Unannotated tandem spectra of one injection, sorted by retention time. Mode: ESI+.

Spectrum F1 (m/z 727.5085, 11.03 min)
(725.445, 5)
(727.507, 100)

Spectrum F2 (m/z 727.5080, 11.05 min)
(115.110, 2)
(173.153, 2)
(685.417, 2)
(725.421, 2)
(727.507, 100)

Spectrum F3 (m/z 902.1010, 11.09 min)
(117.091, 2)
(417.240, 2)
(475.299, 2)
(533.337, 4)
(591.375, 3)
(603.544, 2)
(649.416, 3)
(707.455, 3)
(765.500, 2)
(899.121, 2)
(902.101, 100)

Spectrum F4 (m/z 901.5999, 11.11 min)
(87.047, 2)
(157.122, 1)
(200.122, 2)
(417.245, 2)
(475.287, 2)
(533.338, 2)
(591.365, 3)
(707.455, 2)
(765.492, 2)
(823.529, 2)
(879.095, 2)
(899.127, 2)
(899.615, 2)
(901.597, 100)

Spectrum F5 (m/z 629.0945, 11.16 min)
(628.089, 15)
(628.417, 11)
(628.760, 94)
(628.992, 5)
(629.094, 100)
(629.429, 44)
(629.563, 4)

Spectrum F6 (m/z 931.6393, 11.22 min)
(175.132, 2)
(447.292, 4)
(505.337, 2)
(603.533, 6)
(604.540, 2)
(605.552, 2)
(621.422, 2)
(931.643, 100)

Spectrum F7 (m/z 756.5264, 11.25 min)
(173.155, 3)
(756.529, 100)

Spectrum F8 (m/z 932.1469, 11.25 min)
(603.534, 5)
(737.500, 2)
(823.539, 2)
(930.618, 71)
(932.146, 100)

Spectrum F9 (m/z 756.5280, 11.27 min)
(173.155, 2)
(756.530, 100)

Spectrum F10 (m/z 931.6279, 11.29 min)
(87.044, 2)
(417.249, 3)
(475.287, 4)
(575.496, 2)
(591.371, 2)
(601.523, 2)
(603.533, 2)
(649.404, 3)
(707.450, 5)
(709.462, 2)
(765.498, 4)
(823.537, 3)
(908.129, 2)
(931.630, 100)

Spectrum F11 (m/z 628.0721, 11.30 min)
(612.753, 15)
(613.076, 11)
(625.035, 25)
(625.307, 14)
(625.383, 22)
(626.318, 12)
(628.078, 100)

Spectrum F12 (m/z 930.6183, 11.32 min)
(99.081, 2)
(417.250, 2)
(475.290, 2)
(533.332, 2)
(591.380, 2)
(649.391, 1)
(707.449, 2)
(765.491, 3)
(823.545, 2)
(907.626, 2)
(908.115, 1)
(928.149, 1)
(928.637, 2)
(930.619, 100)

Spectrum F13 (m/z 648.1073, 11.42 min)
(117.094, 3)
(438.290, 3)
(505.335, 4)
(648.106, 100)

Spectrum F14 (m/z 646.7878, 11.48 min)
(409.266, 97)
(423.267, 77)
(438.290, 100)
(438.795, 95)
(447.296, 75)
(510.329, 74)
(563.376, 78)
(632.762, 88)

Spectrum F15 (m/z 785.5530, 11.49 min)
(115.115, 2)
(173.153, 3)
(783.532, 5)
(783.876, 11)
(785.550, 100)

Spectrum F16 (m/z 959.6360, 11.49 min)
(533.330, 3)
(601.524, 4)
(603.529, 3)
(649.422, 2)
(707.464, 3)
(957.154, 4)
(957.663, 2)
(959.640, 100)

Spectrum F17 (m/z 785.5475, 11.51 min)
(783.560, 5)
(783.870, 6)
(785.550, 100)

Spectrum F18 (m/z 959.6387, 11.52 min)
(157.120, 2)
(175.135, 2)
(417.246, 2)
(447.291, 2)
(475.283, 2)
(533.330, 4)
(603.531, 2)
(649.416, 2)
(707.453, 2)
(708.461, 2)
(765.502, 2)
(823.557, 2)
(957.675, 2)
(959.641, 100)

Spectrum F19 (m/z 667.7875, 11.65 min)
(467.314, 4)
(651.765, 4)
(667.791, 100)

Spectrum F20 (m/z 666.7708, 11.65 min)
(666.703, 6)
(666.771, 63)
(667.104, 100)

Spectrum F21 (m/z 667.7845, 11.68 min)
(87.047, 2)
(447.295, 3)
(496.334, 3)
(649.413, 3)
(651.436, 4)
(651.771, 5)
(652.102, 5)
(667.788, 100)

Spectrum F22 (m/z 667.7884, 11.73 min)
(409.262, 1)
(447.283, 1)
(467.301, 1)
(496.330, 1)
(525.349, 1)
(533.333, 1)
(622.043, 1)
(651.443, 2)
(651.767, 1)
(652.102, 1)
(665.521, 1)
(667.787, 100)

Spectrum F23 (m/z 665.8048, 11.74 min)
(380.253, 44)
(438.288, 56)
(447.292, 70)
(563.374, 50)
(651.437, 100)
(651.771, 75)

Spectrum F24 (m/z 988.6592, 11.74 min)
(417.246, 4)
(986.693, 4)
(988.658, 100)

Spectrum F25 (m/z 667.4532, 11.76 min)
(651.439, 2)
(651.772, 2)
(652.439, 1)
(667.453, 100)

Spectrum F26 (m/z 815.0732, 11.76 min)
(173.153, 3)
(813.510, 3)
(815.073, 100)

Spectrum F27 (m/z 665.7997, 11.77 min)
(175.139, 52)
(380.243, 50)
(409.269, 66)
(447.302, 62)
(467.314, 77)
(621.429, 38)
(651.766, 100)

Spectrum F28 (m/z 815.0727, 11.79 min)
(813.933, 1)
(814.390, 2)
(814.572, 100)
(814.924, 2)
(815.073, 75)
(815.459, 2)

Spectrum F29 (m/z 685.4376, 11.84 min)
(685.250, 1)
(685.437, 100)

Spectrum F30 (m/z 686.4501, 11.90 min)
(671.110, 4)
(671.440, 3)
(683.380, 3)
(683.446, 5)
(684.455, 4)
(686.448, 100)

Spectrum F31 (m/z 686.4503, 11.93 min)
(671.116, 7)
(671.462, 3)
(683.435, 4)
(684.443, 3)
(686.453, 100)

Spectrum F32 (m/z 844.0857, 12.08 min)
(843.591, 100)
(844.090, 89)

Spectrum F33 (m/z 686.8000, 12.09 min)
(380.241, 2)
(683.455, 2)
(684.428, 1)
(686.801, 100)

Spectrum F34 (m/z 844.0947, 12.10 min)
(842.532, 2)
(844.093, 100)

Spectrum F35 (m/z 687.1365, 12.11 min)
(409.276, 2)
(438.282, 2)
(467.319, 2)
(467.806, 2)
(621.414, 1)
(671.109, 2)
(683.433, 2)
(685.365, 1)
(685.439, 9)
(687.137, 100)

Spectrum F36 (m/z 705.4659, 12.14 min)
(686.801, 7)
(687.150, 7)
(690.149, 7)
(705.465, 100)

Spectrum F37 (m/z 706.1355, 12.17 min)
(607.391, 5)
(687.136, 5)
(687.470, 6)
(690.465, 13)
(690.791, 9)
(706.136, 100)

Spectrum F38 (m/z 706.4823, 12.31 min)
(705.465, 35)
(705.800, 44)
(706.145, 100)
(706.479, 93)
(706.819, 75)

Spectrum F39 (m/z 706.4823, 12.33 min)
(495.272, 3)
(669.438, 2)
(690.473, 5)
(690.774, 2)
(706.483, 100)

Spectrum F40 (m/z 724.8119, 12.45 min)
(685.428, 6)
(686.465, 5)
(706.144, 10)
(706.522, 5)
(706.819, 5)
(709.804, 6)
(721.478, 8)
(724.815, 100)

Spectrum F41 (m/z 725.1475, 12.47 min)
(685.435, 15)
(706.485, 10)
(709.475, 8)
(709.804, 12)
(722.493, 6)
(725.145, 100)

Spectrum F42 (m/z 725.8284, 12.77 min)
(685.442, 3)
(725.832, 100)

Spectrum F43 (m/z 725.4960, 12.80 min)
(685.433, 7)
(686.438, 4)
(725.493, 100)

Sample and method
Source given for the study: food metagenome
Mass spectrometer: maXis
Study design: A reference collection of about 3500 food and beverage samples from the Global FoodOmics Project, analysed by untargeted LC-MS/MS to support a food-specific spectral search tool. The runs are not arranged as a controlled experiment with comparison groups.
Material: food and beverage
Extract: ethanol
Method: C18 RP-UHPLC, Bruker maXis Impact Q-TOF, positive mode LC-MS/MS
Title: Global Foodomics dataset 3500
